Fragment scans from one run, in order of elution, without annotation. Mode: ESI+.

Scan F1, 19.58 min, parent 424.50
85.0278 24
105.0327 57
227.2008 35
279.2342 99
359.2995 26
363.3282 30
375.3075 34
383.2951 32
385.3085 28
387.3247 50
389.3188 39
391.2969 50
393.3195 59
401.2715 100
401.3380 36
402.2799 34
403.2343 31
403.3148 84
404.3137 32
405.3415 34
407.3223 42
409.3113 48
411.3154 34
414.3527 29
415.3074 31
419.3294 32
421.3306 54
422.3315 40

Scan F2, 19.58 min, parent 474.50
341.0162 44
341.3059 100
342.3039 26
385.3143 24
403.3168 45
411.3223 31
415.3258 19
417.3346 20
419.3223 20
421.3309 31
427.3242 24
429.0903 25
429.3335 38
433.3279 19
437.3291 22
445.1198 34
445.3258 36
447.3486 44
449.3607 19
451.3582 19
452.3662 38
457.2335 43
461.3271 32
463.3403 44
464.3166 47
465.3558 50
466.3603 19
467.3608 26

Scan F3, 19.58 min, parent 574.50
86.0961 4
104.1058 23
105.1082 3
184.0722 3
503.2518 70
504.2562 25
505.2537 13
506.2544 4
524.3704 13
525.3728 4
560.5376 2
562.3235 100
563.3276 67
564.3246 75
565.3290 25
566.3246 3

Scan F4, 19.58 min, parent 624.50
104.1065 7
184.0728 9
355.0700 17
356.0685 5
357.0643 8
487.2771 15
503.2523 23
524.3652 6
546.3505 42
547.3566 12
562.3254 100
563.3256 41
564.3233 18
565.3347 6
605.3313 6
605.4412 5
610.1820 27
611.1817 14
611.3489 7
612.1832 13
613.1885 7
614.3397 7
616.1757 9
617.1811 6
617.4210 7
620.2844 19
621.2870 7
622.2881 7

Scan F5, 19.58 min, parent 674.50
291.2287 11
355.0751 11
429.0960 19
430.0903 11
431.0935 11
443.3495 9
461.3672 9
487.2806 11
503.2535 20
546.3579 33
547.3594 10
562.3331 100
563.3386 37
564.3303 18
616.1849 16
639.4677 16
654.4117 23
655.3946 38
656.3917 19
656.4966 67
657.3820 10
657.5042 30
659.4039 16
661.4565 42
662.4611 13
663.4301 17
664.4682 13
666.4781 17

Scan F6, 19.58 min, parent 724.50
133.0873 5
184.0731 39
291.2263 4
503.2476 9
504.2601 5
524.3676 4
546.3573 11
562.3291 81
563.3286 23
564.3235 11
685.4308 4
700.4136 13
701.4138 15
703.5751 4
705.4688 10
706.4859 4
706.5399 5
707.4755 4
708.4896 4
710.1887 8
710.4056 4
712.2073 11
714.1826 6
717.3882 6
717.5563 5
718.4150 4
718.5643 5
722.5029 100

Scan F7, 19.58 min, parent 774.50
184.0732 46
185.0773 5
503.2529 2
546.3577 3
562.3331 15
563.3335 5
737.4476 5
749.4949 2
754.1766 2
756.5670 3
758.2198 2
758.5692 100
759.5749 46
760.5842 32
761.5874 14
762.5974 3
766.5305 19
767.5333 7
768.5634 6
770.5075 5
771.5166 3
772.1535 3
772.5420 4

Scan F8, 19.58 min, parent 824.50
184.0747 38
487.2885 6
503.2564 11
524.3717 7
546.3507 44
547.3528 14
562.3268 100
563.3321 37
564.3162 10
761.4728 11
782.5627 5
801.4405 6
804.5375 22
805.5320 10
806.5563 46
807.5714 18
808.5822 51
808.7097 6
809.5818 31
810.5875 57
811.5804 27
812.5819 15
813.5490 8
815.5373 6
817.5438 8
820.5254 62
821.5103 23
822.5330 29

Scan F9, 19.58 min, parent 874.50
184.0745 3
503.2593 9
524.3761 9
546.3581 29
547.3580 11
559.2700 3
562.3292 100
563.3367 28
564.3315 9
603.5253 4
796.5374 4
853.5523 7
854.5177 4
854.5950 7
855.5952 5
856.5688 8
857.5100 4
859.5385 4
860.5568 4
861.4949 3
862.5638 4
866.5599 3
868.5388 4
869.5472 5
870.4734 8
870.5747 3
871.4875 3
872.5432 8

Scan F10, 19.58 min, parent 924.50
487.2859 3
503.2563 8
524.3749 8
525.3733 3
546.3538 56
547.3552 17
548.3597 5
562.3311 100
563.3383 34
564.3287 19
565.3387 4
902.0521 3
902.5162 3
904.0348 3
905.0282 2
905.5114 3
908.2246 2
910.4523 3
912.6285 2
915.9956 3
916.5546 3
917.5446 3
918.0262 4
920.0229 3
920.5087 3
920.6557 6
922.0216 3
922.5214 3

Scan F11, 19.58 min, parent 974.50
503.2544 4
524.3696 14
525.3782 4
546.3532 59
547.3599 18
548.3486 4
562.3283 100
563.3330 36
564.3292 16
565.3309 2
964.5882 4
966.5638 4
968.6080 2
972.6562 3

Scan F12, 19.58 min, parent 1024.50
503.2544 3
506.3634 2
524.3717 53
525.3771 20
526.3771 5
546.3531 44
547.3536 16
548.3647 3
562.3275 100
563.3305 34
564.3278 14
565.3236 3
627.4702 4
1000.6679 4
1001.6637 4
1002.6561 3
1005.6926 2
1006.6599 3
1008.6866 3
1010.6976 4
1011.6932 2
1016.6523 3

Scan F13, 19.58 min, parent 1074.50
503.2531 3
524.3704 7
525.3692 3
546.3517 36
547.3535 10
548.3586 2
562.3256 100
563.3292 40
564.3240 15
565.3239 5
1049.7448 5
1050.7422 30
1051.7291 7
1052.7100 7
1053.7007 3
1054.7087 4
1055.7211 3
1056.7206 2
1065.6547 3
1066.6624 5
1067.9147 2
1068.6987 7
1069.7158 93
1070.7194 54
1071.7174 22
1072.7128 10

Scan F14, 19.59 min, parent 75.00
53.0026 15
53.0396 3
54.0347 2
58.0641 3
58.8698 3
59.0491 100
60.0486 10
60.0787 4
61.0283 14
65.0395 4
66.0424 4
69.0427 13
70.0646 4
72.0421 2
72.0774 4
73.0646 5

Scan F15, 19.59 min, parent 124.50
55.0184 11
58.0650 50
59.0495 82
59.0715 28
60.0468 10
65.0385 73
72.0814 16
73.0663 29
77.0386 23
78.0349 14
79.0551 25
81.0658 10
91.0541 27
93.0336 19
93.0546 18
103.0518 13
106.0647 14
108.0738 16
109.0104 13
109.0675 13
114.0898 27
118.0864 100
119.0915 14
120.0819 18
121.0279 71
121.0882 10
122.0329 9
122.0934 28

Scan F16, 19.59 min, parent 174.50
57.0706 19
69.0705 18
73.0662 17
81.0719 24
89.0606 13
93.0691 14
102.0926 13
105.0711 15
115.0536 14
120.0839 16
121.0305 20
123.1161 13
133.0664 18
135.0465 27
135.1081 30
143.0768 13
145.0713 13
146.0926 13
149.0261 96
150.0299 16
152.1477 13
156.0825 18
158.0987 22
158.1555 100
159.1593 13
162.1136 16
163.0400 13
168.0810 16

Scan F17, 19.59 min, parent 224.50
81.0711 11
91.0548 13
93.0727 11
95.0852 10
105.0721 12
119.0894 9
121.0309 16
129.0706 12
133.1015 9
141.0034 9
145.1045 8
149.0251 100
150.0305 12
159.0681 24
160.0827 8
173.0842 8
177.0588 10
177.1295 15
203.1452 11
205.1612 71
206.1680 17
214.2608 8
217.1124 11
219.0573 9
219.1757 13
220.1848 23
221.1579 15
222.1168 11

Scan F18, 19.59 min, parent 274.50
57.0708 3
60.0813 3
121.0293 4
149.0233 100
150.0261 11
205.0851 6
256.2980 4

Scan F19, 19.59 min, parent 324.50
107.0485 33
111.1157 10
133.0921 11
147.0808 20
149.0610 45
151.0978 13
173.1449 10
181.0866 100
182.0924 11
199.1708 12
227.1981 10
237.1501 57
253.1432 10
277.2120 12
279.2308 26
283.2353 11
289.1455 14
295.2253 36
300.3524 17
301.1428 17
304.2968 31
305.2646 15
307.1947 10
310.2409 16
311.2532 13
313.1897 10
317.1153 26
320.2940 10

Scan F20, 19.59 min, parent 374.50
105.0342 35
129.0572 25
133.0981 25
135.1173 43
149.0238 89
163.0765 35
185.0812 25
195.1379 26
227.2027 26
269.2285 27
279.2335 51
303.2749 36
305.2487 34
313.2516 24
317.2552 37
319.2664 78
329.2502 62
331.2646 100
332.2623 29
335.2719 27
347.2573 53
349.2741 84
350.2849 33
353.2694 24
356.2903 33
361.2715 36
365.2706 38
368.3146 51

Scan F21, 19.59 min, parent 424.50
105.0326 48
185.1187 38
223.1705 23
227.1996 25
265.2168 23
279.2318 100
373.2984 32
375.3221 21
383.2918 28
384.2808 23
385.3122 32
387.3249 37
388.3397 26
391.3205 51
393.3107 38
400.3372 26
401.2706 98
403.3227 74
405.2760 21
405.3348 31
406.2741 28
409.3030 26
411.3271 46
412.3328 32
413.3447 26
414.3486 41
421.3320 60
422.3371 25

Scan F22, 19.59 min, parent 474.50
184.0740 29
341.0196 45
341.3058 100
342.3138 25
369.1214 25
399.3254 28
401.3216 30
403.3205 54
411.3210 35
419.3258 27
421.3271 61
427.3211 31
429.0920 23
429.3299 47
431.3244 24
437.3352 29
443.3178 24
445.1205 41
445.3326 46
446.1201 24
447.3445 75
449.3421 29
452.3613 26
457.2351 64
461.3239 43
463.3394 53
464.3144 75
465.3505 89

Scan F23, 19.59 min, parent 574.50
86.0960 3
104.1064 20
184.0729 3
503.2519 65
504.2548 27
505.2536 13
506.2545 3
524.3694 19
525.3710 7
560.5311 3
561.3081 2
562.3232 100
563.3277 71
564.3250 42
565.3295 14
566.3301 3

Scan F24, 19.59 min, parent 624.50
104.1072 8
184.0744 11
221.0861 5
281.0558 5
355.0707 22
356.0742 6
357.0689 5
487.2823 15
503.2551 20
524.3734 8
546.3578 42
547.3590 10
562.3290 100
563.3323 35
564.3327 15
602.4208 5
604.3107 6
610.1860 23
611.1858 19
611.3652 8
612.1811 7
612.3597 5
613.1862 8
614.3473 6
616.1714 12
617.4202 10
620.2910 20
622.2886 7

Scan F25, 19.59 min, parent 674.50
133.0867 11
165.0901 8
184.0733 8
341.0240 13
429.0857 18
461.3614 11
503.2572 9
524.3715 9
546.3504 28
562.3265 100
563.3306 26
564.3227 15
617.4268 8
650.4498 10
654.4266 21
655.3787 64
656.3908 17
656.4957 62
657.3677 14
657.4932 32
658.4927 14
659.3878 9
661.4528 43
662.4457 15
663.4324 16
664.4435 14
665.4763 9
666.4551 11

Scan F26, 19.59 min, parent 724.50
133.0857 4
177.1131 3
184.0728 35
503.2564 9
504.2676 5
546.3499 7
547.3530 4
562.3247 67
563.3227 25
564.3286 10
685.4916 4
700.3951 9
701.3981 15
702.3821 4
702.4955 5
703.5784 5
705.4617 16
706.4672 5
706.5323 8
707.5235 5
708.4447 3
708.4923 5
709.4597 5
710.4783 4
711.2124 5
718.5760 4
722.5029 100
724.5103 17

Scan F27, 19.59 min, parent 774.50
184.0736 52
185.0745 5
503.2493 3
546.3532 4
562.3279 16
563.3298 5
564.3325 2
737.4518 5
738.4493 3
749.5052 3
756.5442 5
757.5563 3
758.2155 2
758.5701 100
759.5745 48
760.5842 35
761.5826 14
762.6005 4
766.5358 14
767.5318 7
768.5850 4
769.5704 2
770.5102 4
772.5132 2

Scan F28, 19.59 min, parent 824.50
184.0752 38
284.3317 7
487.2753 7
503.2556 11
546.3571 48
547.3560 13
562.3311 100
563.3267 39
564.3333 16
761.4484 8
800.5406 7
804.4656 6
804.5624 15
805.5681 9
806.5702 57
807.5717 28
808.5837 56
809.5910 31
810.5906 71
811.5880 35
812.5520 6
812.6005 6
814.5889 6
818.5629 6
820.5300 69
821.5276 39
821.7013 7
822.5280 30

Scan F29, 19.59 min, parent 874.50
503.2585 9
504.2581 3
524.3724 10
525.3726 3
546.3575 38
547.3531 11
562.3331 100
563.3353 40
564.3274 15
565.3332 4
603.5305 3
796.5164 3
809.5657 2
811.4714 2
851.5295 3
852.5486 4
854.5811 8
855.5803 4
856.1196 2
856.5380 3
860.4999 3
861.5504 4
862.5146 3
863.5228 2
864.5280 4
869.5947 2
871.5627 3
872.5728 2

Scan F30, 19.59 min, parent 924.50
487.2763 3
503.2580 3
505.2671 2
524.3740 8
525.3715 2
546.3534 63
547.3604 20
548.3606 5
562.3271 100
563.3314 36
564.3324 16
565.3307 3
901.5158 3
902.0622 2
902.5821 2
906.1141 2
910.4844 3
912.6479 2
913.6152 3
915.5572 2
915.9977 3
918.0295 4
918.9946 5
920.0231 4
920.5545 3
920.6545 2
921.6325 3
922.0240 4

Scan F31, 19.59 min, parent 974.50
487.2771 3
503.2469 7
524.3729 11
525.3664 5
546.3527 60
547.3575 22
548.3544 4
562.3256 100
563.3292 28
564.3237 13
565.3328 3
952.5875 2
960.5569 3
963.5587 3
964.6251 4
965.5879 3
966.5565 2
970.6525 2
971.5604 2

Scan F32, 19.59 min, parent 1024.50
503.2496 4
506.3679 3
524.3724 50
525.3767 22
526.3732 5
546.3533 45
547.3538 15
548.3596 5
562.3260 100
563.3311 33
564.3282 17
565.3219 3
627.4682 4
1000.6633 3
1001.6664 3
1003.5574 3
1005.6780 3
1006.6547 3
1009.6824 2
1010.6794 3
1018.6184 3
1020.6865 4

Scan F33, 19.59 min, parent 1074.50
503.2499 6
524.3716 6
525.3771 4
526.3775 2
546.3579 40
547.3629 13
548.3617 2
562.3296 97
563.3339 41
564.3314 15
565.3304 3
1049.7539 3
1050.7417 22
1051.7454 8
1052.7069 5
1053.7073 3
1054.7113 2
1055.6919 2
1056.7197 3
1064.6816 2
1066.6616 5
1068.6849 5
1069.7206 100
1070.7245 59
1071.7290 22
1072.7223 8

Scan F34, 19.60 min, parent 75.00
53.0015 10
53.0372 6
54.0036 3
57.0329 3
58.0305 4
59.0484 100
60.0514 6
61.0269 8
61.0401 5
65.0349 3
67.0577 3
69.0429 13
70.0638 3
72.0458 3

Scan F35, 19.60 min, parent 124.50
55.0190 11
55.0542 9
57.0702 9
58.0664 36
59.0493 67
59.0737 18
65.0390 80
72.0816 16
73.0650 27
77.0378 27
79.0537 11
91.0559 21
92.0485 9
93.0337 12
93.0639 15
100.0773 12
103.0541 10
107.0526 13
107.0698 10
109.0092 17
109.0705 11
114.0954 12
115.0538 11
118.0869 100
119.0854 14
120.0823 10
121.0294 52
122.0960 12

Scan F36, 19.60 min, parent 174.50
57.0704 11
59.0480 13
65.0393 12
73.0657 16
79.0535 14
89.0601 9
93.0686 13
95.0853 11
102.0923 11
107.0854 9
121.0274 10
121.0926 12
130.0639 10
135.0443 25
135.1008 19
143.0753 11
149.0224 56
150.0249 16
152.1437 11
153.1306 11
158.0974 19
158.1525 100
160.0919 9
162.1173 15
163.0378 12
163.1342 9
164.0772 9
170.0957 18

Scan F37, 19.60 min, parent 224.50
55.0537 10
67.0524 11
69.0703 11
73.0640 9
77.0363 10
81.0691 10
91.0518 18
93.0692 10
95.0833 10
119.0845 9
121.0285 9
121.0995 11
129.0692 11
133.0977 10
140.9968 10
149.0218 100
150.0260 11
155.0727 11
159.0631 10
165.0563 9
205.1574 81
206.1606 20
207.1606 20
212.1237 9
217.1051 10
219.1721 17
220.1789 33
222.1104 12

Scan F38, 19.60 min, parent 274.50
57.0690 4
60.0803 5
74.0962 4
121.0269 4
149.0218 100
150.0253 11
205.0842 7
256.2990 4

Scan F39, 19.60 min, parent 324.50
91.0511 10
107.0474 31
133.0862 12
147.0801 20
149.0604 35
151.0965 10
181.0857 100
182.0888 11
219.0587 11
227.1996 14
237.1490 55
240.2697 12
261.2241 14
279.2341 22
281.2458 10
283.2288 12
295.2270 53
300.3559 36
301.1432 18
304.2491 9
304.3010 35
305.2830 20
307.2662 10
309.2410 16
310.2384 30
311.2485 11
317.1171 35
319.2843 12

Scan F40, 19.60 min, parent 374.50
105.0332 27
129.0579 22
133.0956 32
135.1176 32
147.0777 24
149.0251 100
163.0764 33
177.1194 25
195.1376 21
227.2022 27
279.2326 50
303.2785 32
305.2449 20
307.2634 21
317.2538 24
319.2637 31
329.2494 49
331.2685 49
332.2646 27
343.2603 35
347.2585 27
349.2885 62
355.2763 29
361.2274 20
361.2819 31
365.2127 27
366.2434 27
368.3141 52

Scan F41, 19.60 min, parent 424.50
105.0337 39
227.1945 24
279.2315 81
357.2829 26
359.3018 24
373.3060 29
375.3293 24
383.2778 25
385.3166 31
387.3291 60
391.3116 72
393.3058 44
399.3145 23
401.2950 78
403.3161 100
404.3299 24
405.3225 41
406.2913 27
407.3392 33
408.2962 29
409.3025 31
411.3297 39
413.3366 23
414.3512 26
415.3410 26
419.3174 29
421.3333 76
422.3360 37

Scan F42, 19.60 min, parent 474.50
279.2328 27
341.0140 49
341.3039 87
385.3098 24
399.3219 26
401.3360 20
403.3188 52
411.3261 36
421.3273 50
427.3233 25
429.0918 24
429.3342 38
431.3404 21
435.3439 24
437.3361 25
439.3455 21
445.1196 39
445.3300 60
446.1171 25
447.3459 79
449.3578 23
451.3423 22
455.3517 21
457.2324 42
461.3228 32
463.3351 47
464.3215 46
465.3535 100

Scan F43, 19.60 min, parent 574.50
86.0949 4
104.1053 21
184.0734 3
503.2533 70
504.2579 24
505.2548 15
506.2466 4
524.3717 9
525.3743 3
560.5396 3
561.3051 2
562.3248 100
563.3290 68
564.3261 48
565.3300 16
566.3275 3
567.3305 2

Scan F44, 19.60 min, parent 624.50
104.1064 7
184.0729 12
221.0833 7
355.0699 23
356.0736 5
357.0664 7
487.2735 13
503.2497 17
524.3709 6
546.3495 43
547.3575 13
562.3261 100
563.3301 31
564.3220 17
606.3036 5
609.4478 6
610.1788 31
611.1891 20
611.3465 11
612.1758 16
613.1786 6
616.1793 12
617.1801 7
617.4232 12
620.2820 22
620.4193 7
621.2849 8
622.2841 8

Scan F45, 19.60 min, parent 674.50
133.0851 9
291.2310 10
341.0193 13
355.0716 9
429.0926 12
487.2831 9
503.2559 14
546.3510 23
562.3257 100
563.3315 35
564.3390 11
565.3252 8
616.1849 8
655.3819 67
656.3854 20
656.4950 61
657.3793 13
657.4952 27
658.5056 14
661.4424 44
662.4440 17
663.4178 15
664.4600 8
665.4331 12
666.4539 15
667.4706 8
670.4725 9
671.3746 8

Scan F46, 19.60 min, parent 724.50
104.1081 4
177.1118 5
184.0748 43
503.2618 9
546.3542 6
562.3284 81
563.3320 26
564.3396 13
700.4188 16
701.4174 21
702.3112 5
702.3799 5
702.5453 5
703.5585 7
704.4540 4
705.4263 7
705.4872 19
706.5037 19
707.5390 7
708.4987 8
709.4054 6
710.1816 4
711.3972 4
717.3690 6
718.5152 6
720.3589 5
720.4811 5
722.5110 100

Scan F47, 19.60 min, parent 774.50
184.0725 51
185.0749 5
546.3530 4
562.3270 19
563.3305 6
564.3266 3
737.4509 4
756.5507 5
757.5552 2
758.2313 4
758.5718 100
759.2064 3
759.5762 50
760.5831 35
761.5873 13
762.5908 3
766.5411 17
767.5379 7
768.5896 4
769.5474 3
770.5215 4
772.5275 5

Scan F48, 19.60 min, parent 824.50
184.0724 41
298.3405 6
487.2705 8
503.2529 13
546.3497 38
547.3519 11
562.3245 100
563.3260 30
564.3211 15
758.5761 7
761.4324 16
763.4755 7
801.5400 6
803.4547 6
804.5489 17
805.5479 7
806.5604 42
807.5781 22
808.5761 60
809.5822 26
810.5836 68
811.5837 40
812.5786 15
814.5441 8
816.5796 10
820.5242 75
821.5244 51
822.5273 27

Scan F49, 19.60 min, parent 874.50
503.2564 11
524.3720 9
546.3516 39
547.3543 13
562.3256 100
563.3310 42
564.3262 17
565.3375 4
603.5324 7
796.5304 7
850.5620 7
852.5190 5
854.5668 8
855.4898 5
855.6031 5
856.5392 8
858.5711 5
859.6069 6
860.0817 4
860.6274 4
862.4965 5
863.4786 4
865.5165 4
866.5701 5
870.4188 4
870.5487 7
871.4807 4
872.5241 9

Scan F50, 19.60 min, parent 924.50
503.2555 7
504.2625 3
524.3711 8
525.3888 2
546.3538 56
547.3580 16
548.3502 3
562.3275 100
563.3301 36
564.3327 13
900.5524 2
901.5698 2
902.0359 4
906.2455 3
908.6522 2
909.5294 2
911.6303 2
912.6249 3
916.5081 2
918.0272 3
919.5446 5
920.0179 4
920.5889 2
920.6531 2
921.5711 2
921.6422 2
922.0150 4
922.4932 3

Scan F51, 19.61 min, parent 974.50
487.2808 2
503.2523 6
524.3682 13
525.3719 4
546.3520 64
547.3558 25
548.3600 2
562.3267 100
563.3277 29
564.3256 13
565.3261 3
953.5406 3
953.6547 2
956.6475 2
964.6272 2
965.6250 3
970.6769 3

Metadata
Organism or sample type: Homo sapiens
Acquired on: TripleTOF 5600+
Run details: material: serum; method: SWATH positive mode; clinical group: NASH without carcinoma
Study: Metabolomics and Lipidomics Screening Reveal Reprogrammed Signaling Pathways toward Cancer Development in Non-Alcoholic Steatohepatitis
